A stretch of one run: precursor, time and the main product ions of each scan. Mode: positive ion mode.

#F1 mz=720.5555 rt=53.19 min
# Mass	Rel. Int.
184.0244	100
185.0900	16
186.1160	5
307.2050	3
577.5895	4
579.6410	20
702.4175	3

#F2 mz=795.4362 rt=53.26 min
# Mass	Rel. Int.
183.0537	5
184.0408	100
184.9493	52
186.0130	31
187.0509	5
393.2385	9
403.3599	13
404.4211	6
603.6128	12
612.4766	8
614.6643	9
615.6431	66
617.7662	5
633.7139	13
652.7454	6
653.7929	18
654.7162	94
697.7655	9
735.4623	14
736.5991	50
750.4666	66
777.6580	11

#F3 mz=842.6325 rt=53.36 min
# Mass	Rel. Int.
184.0426	10
297.1579	4
313.2565	7
400.3146	4
402.3383	3
515.4877	7
586.2593	6
588.4000	17
599.4153	4
605.5741	4
606.4371	18
607.8575	5
653.7325	7
655.7603	27
657.0196	33
657.7319	100
675.5449	12
688.9410	5
701.4563	7
761.0372	6
782.6898	10
783.6252	26

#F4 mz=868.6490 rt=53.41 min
# Mass	Rel. Int.
244.0571	9
386.2526	7
448.1596	15
503.0208	7
515.5715	11
528.3748	11
529.3469	10
584.2635	11
602.4523	17
603.6737	16
624.6182	8
649.7911	12
668.6107	10
685.5018	10
727.6034	100
770.7698	18
773.0419	11
808.4487	22
809.5775	41
825.8625	9
850.4976	46
851.9569	17

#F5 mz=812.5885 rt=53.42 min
# Mass	Rel. Int.
184.0438	100
185.0600	19
186.0620	8
207.9989	34
454.2672	2
530.4702	6
547.4517	2
605.6102	46
606.2966	2
627.5065	27
671.6361	27
689.5728	3
714.7206	40
715.4406	2
725.6034	32
769.6588	19
794.7375	6

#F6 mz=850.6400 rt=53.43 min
# Mass	Rel. Int.
218.1298	72
260.2003	17
269.0745	37
318.0200	16
426.3999	15
428.3539	100
509.3331	57
552.4865	14
566.3104	27
586.3679	33
609.5034	66
625.5529	47
709.5275	21
727.5032	63
753.5176	35
787.8827	18
790.7949	25
809.7688	28
831.8369	56
832.7892	51

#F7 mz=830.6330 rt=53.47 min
# Mass	Rel. Int.
184.0466	7
369.2035	11
391.3779	16
412.2783	4
469.9808	7
651.6305	4
734.8270	17
735.6156	4
771.4041	100
772.9677	9
812.6970	19
813.8877	8

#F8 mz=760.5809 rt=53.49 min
# Mass	Rel. Int.
183.9742	100
185.0430	13
343.3651	3
457.1319	11
489.4323	3
494.3438	2
598.4452	3
636.8288	3
742.5002	6

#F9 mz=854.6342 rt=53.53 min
# Mass	Rel. Int.
183.9617	37
341.3101	27
504.4248	29
526.2832	9
598.6305	19
627.4572	35
710.6469	10
713.6003	14
795.6494	100
836.6979	26

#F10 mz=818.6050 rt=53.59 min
# Mass	Rel. Int.
183.9758	100
633.6542	2
635.5421	17
677.6030	3
759.4852	99
760.1908	4
800.6787	2

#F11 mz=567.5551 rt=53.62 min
# Mass	Rel. Int.
268.3010	12
351.2095	6
477.5503	5
495.4717	6
511.3385	10
549.5506	100
550.5464	6
565.1915	10

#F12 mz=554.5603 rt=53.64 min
# Mass	Rel. Int.
302.0883	20
327.1368	5
451.4335	24
482.1968	19
498.4611	10
499.2193	100
509.4203	29
548.1106	35
549.7227	13

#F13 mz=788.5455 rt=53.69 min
# Mass	Rel. Int.
164.0784	2
184.1179	3
311.3585	8
368.2082	17
440.4353	5
503.1193	7
504.3473	3
522.2823	7
603.6511	3
612.8778	5
647.5032	84
651.7965	9
665.6458	3
729.5157	26
745.5562	100
746.4436	3

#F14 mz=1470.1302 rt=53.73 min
# Mass	Rel. Int.
734.6742	80
735.5947	100
736.5643	26
748.6587	12
749.6396	16
750.6272	4
917.6554	5
918.6637	7
919.7185	2
1410.0828	4
1411.1129	3

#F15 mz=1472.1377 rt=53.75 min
# Mass	Rel. Int.
98.9841	4
124.9997	10
184.0731	100
185.0768	21
186.0775	12

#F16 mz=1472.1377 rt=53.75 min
# Mass	Rel. Int.
479.3502	7
734.6089	7
735.6084	46
736.7316	100
737.6912	53
738.7003	9
748.4202	9
750.6149	25
752.6488	4
921.6859	6
1412.1793	16

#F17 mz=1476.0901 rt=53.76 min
# Mass	Rel. Int.
502.4037	27
552.8520	5
734.6705	93
737.8830	24
738.7242	47
739.5403	15
740.6033	6
741.4120	10
742.6722	100
748.8572	28
751.7283	7
756.7840	10
858.2985	5
917.9304	12
918.7512	9
920.7096	4
921.7950	19
925.9396	6
1468.3083	14
1469.4705	4

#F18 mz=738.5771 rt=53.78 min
# Mass	Rel. Int.
124.9997	3
184.0730	100
185.0767	44
186.0774	45
187.0807	9

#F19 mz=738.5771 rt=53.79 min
# Mass	Rel. Int.
184.0225	100
184.9931	53
185.9578	42
187.0742	18
187.8099	2
499.1370	3

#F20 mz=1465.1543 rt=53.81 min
# Mass	Rel. Int.
713.9237	3
731.6287	62
732.3117	4
734.6188	45
735.7079	5
745.9150	5
748.7231	15
837.6248	3
914.5487	4
917.6539	100

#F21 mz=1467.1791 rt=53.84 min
# Mass	Rel. Int.
731.5095	23
732.3983	26
733.6874	10
734.6959	100
735.6731	55
736.7212	22
748.5308	10
749.8154	12
820.6506	6
916.9656	5
917.8738	49
918.7338	52
919.6691	14
1408.2449	11

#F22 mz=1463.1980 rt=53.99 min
# Mass	Rel. Int.
713.5756	10
731.6621	99
732.7168	100
734.4860	3
745.6290	8
746.9207	14
914.8735	80
915.8522	65
916.5852	4
1404.0337	7

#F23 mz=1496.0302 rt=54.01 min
# Mass	Rel. Int.
364.3093	7
385.2603	4
607.4688	4
734.5818	84
735.5600	85
736.6361	14
748.5176	46
749.6149	11
750.5448	3
760.5441	84
761.5941	100
762.5822	18
774.5995	10
775.6071	12
917.6093	5
918.6230	5
943.7540	5
944.6792	6
970.8317	5
1128.2916	3
1129.2380	3
1435.9883	7

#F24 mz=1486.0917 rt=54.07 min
# Mass	Rel. Int.
570.6490	8
571.6504	27
572.6268	14
694.6630	47
695.5166	27
735.4969	55
736.7370	66
737.6769	30
745.6628	27
751.6781	11
753.0555	21
753.6761	81
754.6725	100
755.7114	13
756.5830	11
897.4606	11
936.5973	8
1117.9008	16
1118.8628	27
1120.0275	11
1121.2129	35
1358.0764	11

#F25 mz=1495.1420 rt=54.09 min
# Mass	Rel. Int.
734.6311	97
735.6161	26
748.6309	14
749.6418	4
760.6133	100
761.5865	34
774.6313	15
775.6552	6
917.6720	6
943.7583	6
944.6805	4
1435.1068	4
1436.0692	3

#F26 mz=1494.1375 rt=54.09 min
# Mass	Rel. Int.
731.5917	2
732.6450	6
734.5508	91
735.6681	9
748.6534	16
760.5901	100
761.5798	16
762.5826	6
774.5868	17
917.6849	5
943.7142	9
944.6796	13
945.7842	9
1435.1809	5

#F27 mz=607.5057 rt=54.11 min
# Mass	Rel. Int.
128.0470	5
183.1911	4
185.1799	2
197.0907	3
201.0772	4
221.0443	3
261.2103	4
267.2490	4
277.2748	2
279.3302	100
309.2903	8
311.2827	5
385.4413	3
403.6603	3
405.4084	3
445.3559	4
511.3772	3
533.5851	4
553.6790	4
561.5983	3
571.5558	3
589.6558	10

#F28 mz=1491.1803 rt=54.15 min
# Mass	Rel. Int.
713.6694	2
731.6346	56
745.7810	4
756.5687	3
760.5887	71
761.5326	4
774.6929	8
914.6581	3
943.6613	100
944.6547	2

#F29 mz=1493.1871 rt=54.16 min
# Mass	Rel. Int.
731.6063	35
732.6449	58
733.6819	11
734.7056	16
745.6884	2
746.6940	4
760.6265	67
761.5718	47
762.6284	17
774.6840	12
775.8733	9
776.6643	5
943.6757	68
944.6689	100
945.6428	30

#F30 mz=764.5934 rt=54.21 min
# Mass	Rel. Int.
124.9997	8
127.0040	3
184.0732	100
185.0768	43
186.0775	44
187.0809	10

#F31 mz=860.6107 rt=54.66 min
# Mass	Rel. Int.
183.9840	100
550.7357	9
568.4512	5
675.9574	15
677.9282	6
801.8319	19
824.8530	6
828.1884	10

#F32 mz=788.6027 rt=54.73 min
# Mass	Rel. Int.
183.9908	100
184.9825	29
186.0927	10
603.5802	2

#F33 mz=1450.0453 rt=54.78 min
# Mass	Rel. Int.
361.1458	16
362.2751	9
364.2331	26
365.2688	24
366.3494	5
484.2609	4
583.5978	5
584.5781	6
707.6110	5
708.5830	3
724.5878	64
725.5373	100
726.5891	46
946.7856	8
947.8324	14
948.7535	18

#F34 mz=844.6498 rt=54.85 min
# Mass	Rel. Int.
223.2024	22
266.1383	23
556.2611	39
581.5758	26
604.1562	25
633.8254	23
637.8308	8
724.4524	64
784.6727	100
785.8197	82
826.8895	34

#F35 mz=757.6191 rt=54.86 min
# Mass	Rel. Int.
293.2692	28
552.6660	6
574.1001	33
633.5902	5
635.4891	17
659.4740	14
697.5962	12
698.5554	100
714.0902	11

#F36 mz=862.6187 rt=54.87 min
# Mass	Rel. Int.
184.0679	100
185.0560	44
186.0120	3
207.9818	12
519.5029	9
578.3403	4
651.6700	32
677.6554	36
695.9329	9
764.6123	11
775.5961	6
785.7167	4
818.5962	4
844.5419	6
845.6467	10

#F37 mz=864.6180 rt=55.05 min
# Mass	Rel. Int.
171.8297	5
172.0019	5
172.0217	5
184.0730	100
185.0766	25
186.0776	10
207.9980	7
225.1871	5
229.1058	5
256.1809	5
262.0526	12
282.8907	4
417.1472	4
672.5113	5
807.2892	5

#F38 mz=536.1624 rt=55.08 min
# Mass	Rel. Int.
149.0447	59
167.0553	18
221.0842	12
223.0633	10
225.0427	6
239.0947	6
281.0508	69
299.0613	100
326.9652	5
341.0174	9
344.9761	32
355.0695	3
359.0282	16
415.0361	31

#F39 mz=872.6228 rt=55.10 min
# Mass	Rel. Int.
264.1914	6
378.4475	6
532.6264	10
588.5411	7
619.5553	6
630.6351	41
687.7129	12
689.4409	10
792.8601	100
813.5692	4
833.0120	6
834.2697	5
855.5321	3
871.0530	3

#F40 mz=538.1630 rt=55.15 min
# Mass	Rel. Int.
149.0447	100
150.0433	12
151.0414	28
167.0551	28
169.0517	8
221.0840	13
223.0671	10
225.0439	9
281.0507	50
282.0512	23
283.0479	57
299.0612	76
300.0620	34
301.0584	83
328.9626	8
343.0150	7
344.9756	19
345.9764	13
346.9735	41
359.0280	7
361.0254	14
417.0342	21

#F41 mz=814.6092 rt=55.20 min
# Mass	Rel. Int.
124.9998	3
184.0731	100
185.0767	40
186.0775	40
187.0808	8

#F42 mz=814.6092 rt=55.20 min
# Mass	Rel. Int.
183.9991	100
184.9634	57
186.0076	49
187.0322	6
547.8934	3
607.6941	2
629.5940	9
771.4146	2

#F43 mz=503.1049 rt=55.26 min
# Mass	Rel. Int.
147.0655	3
149.0447	100
167.0553	26
221.0839	17
239.0943	8
281.0507	39
283.0302	3
299.0612	55
326.9639	8
341.0176	7
344.9761	48
359.0281	9
415.0358	9

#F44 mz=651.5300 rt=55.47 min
# Mass	Rel. Int.
143.0020	7
144.9897	6
159.0473	8
161.1248	7
169.0032	9
171.0345	9
173.0531	7
181.0353	6
183.1469	7
185.0309	8
197.1516	7
199.1364	8
201.0813	7
209.0186	7
211.1476	7
213.1299	8
225.1304	7
239.1856	7
267.2932	10
341.2756	100
367.2027	16
651.5217	66

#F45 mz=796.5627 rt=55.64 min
# Mass	Rel. Int.
250.9944	12
264.1291	10
295.1984	3
342.1118	12
393.4160	4
604.6651	12
616.5800	100
618.5968	5
621.4792	10
627.5917	42
634.7275	5
653.6259	47
654.6143	30
655.5876	76
778.8301	16

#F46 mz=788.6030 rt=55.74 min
# Mass	Rel. Int.
184.0374	100
185.1192	58
341.2007	17
368.3765	13
406.4011	8
504.6703	10
506.2749	7
521.2308	8
647.7189	8
669.7023	11
690.6729	19

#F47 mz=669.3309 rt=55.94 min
# Mass	Rel. Int.
277.3209	8
283.2360	2
295.2465	74
339.9363	25
650.8139	4
652.2166	100

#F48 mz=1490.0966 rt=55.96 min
# Mass	Rel. Int.
603.5996	67
604.5925	100
605.5718	64
744.4447	53
745.5905	62
746.6351	36

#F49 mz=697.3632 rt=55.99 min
# Mass	Rel. Int.
171.0460	12
182.9537	11
253.0900	11
311.2679	98
339.4166	14
387.3275	29
468.0739	15
469.5641	11
507.6524	22
522.6823	18
524.5878	11
551.5200	22
573.5147	100
599.6509	61
609.2413	52
621.5264	16
637.3353	11
638.5875	11
639.5112	12
678.7237	49
679.6788	68
680.5595	42

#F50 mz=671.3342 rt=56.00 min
# Mass	Rel. Int.
295.2669	52
296.1886	16
339.8549	9
340.9875	6
342.0531	11
614.0325	3
652.5637	10
653.5316	29
654.2670	100

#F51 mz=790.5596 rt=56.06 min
# Mass	Rel. Int.
649.5475	93
667.6747	6
747.5396	100

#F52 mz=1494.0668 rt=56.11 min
# Mass	Rel. Int.
718.6072	11
719.6638	11
720.6470	100
732.6667	2
733.7186	3
734.6013	20
760.6975	9
768.5068	5
774.6613	85
775.6664	12
788.7161	23
789.7078	4
903.8684	4
957.7711	11
1435.1268	6
1435.8760	2

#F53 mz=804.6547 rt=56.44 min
# Mass	Rel. Int.
281.3260	4
612.5508	10
624.6392	100
642.6942	14
790.6407	47

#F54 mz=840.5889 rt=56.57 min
# Mass	Rel. Int.
183.9881	100
184.9600	30
186.0536	13
208.0196	4
633.6980	6
655.5497	79
699.6844	4
742.5256	10
753.6998	2
777.6572	3
781.6343	3
797.7549	2

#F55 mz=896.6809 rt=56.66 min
# Mass	Rel. Int.
226.0518	19
459.0158	12
479.1740	16
612.3412	40
639.3606	9
655.8058	12
711.4890	41
751.5848	58
752.6449	11
799.1328	16
810.3658	28
837.4709	20
878.1722	100
879.1135	40
880.1317	13

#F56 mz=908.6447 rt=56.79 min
# Mass	Rel. Int.
274.1292	29
425.4467	24
524.4194	63
543.6074	22
594.2957	21
605.3041	30
607.5132	43
611.5243	24
624.5536	29
626.7306	98
663.5370	23
810.5710	36
826.7734	42
834.7334	33
844.8088	38
845.9335	35
852.4039	92
867.1796	25
872.6190	77
890.7109	77
891.5559	100
892.2274	68

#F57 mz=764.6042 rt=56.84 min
# Mass	Rel. Int.
184.0223	100
185.0328	26
186.0473	10

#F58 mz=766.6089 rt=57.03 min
# Mass	Rel. Int.
124.9997	8
127.0037	3
184.0731	100
185.0767	44
186.0775	44
187.0808	10

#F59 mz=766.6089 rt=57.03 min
# Mass	Rel. Int.
184.0033	100
184.9614	38
185.9646	55
186.9370	23
481.2280	2
528.3882	3
604.7058	3
611.4929	4
625.3936	4

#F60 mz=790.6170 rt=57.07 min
# Mass	Rel. Int.
184.0431	100
185.0220	32
186.0565	14
406.2575	2
532.7859	2
610.6974	2
635.7998	2
649.6111	6
747.6497	8

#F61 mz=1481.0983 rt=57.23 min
# Mass	Rel. Int.
385.3084	6
387.2821	16
390.3029	7
421.4561	7
637.5289	21
692.0417	12
747.1747	18
747.7971	7
762.8989	11
763.7214	11
776.6623	26
778.4938	100
779.2998	9
779.9476	21
999.8345	18
1001.0681	12
1002.0538	11
1027.8370	14
1096.9913	6
1122.5552	13
1196.9207	6
1422.1349	8

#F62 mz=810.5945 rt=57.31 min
# Mass	Rel. Int.
146.9816	100
184.0731	70
265.2521	2
467.2533	5
605.5497	43
627.5321	73
751.5235	22
810.5973	9

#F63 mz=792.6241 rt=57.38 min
# Mass	Rel. Int.
124.9998	3
184.0731	100
185.0768	40
186.0774	42
187.0809	9

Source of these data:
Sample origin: Mus musculus
Acquired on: LTQ Orbitrap Velos
Preparation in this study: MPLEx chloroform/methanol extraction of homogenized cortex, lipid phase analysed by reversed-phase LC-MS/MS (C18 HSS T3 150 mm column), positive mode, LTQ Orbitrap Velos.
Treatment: West Nile virus E218A mutant
Extract: MPLEx chloroform/methanol, lipid phase
Time: 1 days
Strain: C57BL/6J
Material: brain cortex
Method: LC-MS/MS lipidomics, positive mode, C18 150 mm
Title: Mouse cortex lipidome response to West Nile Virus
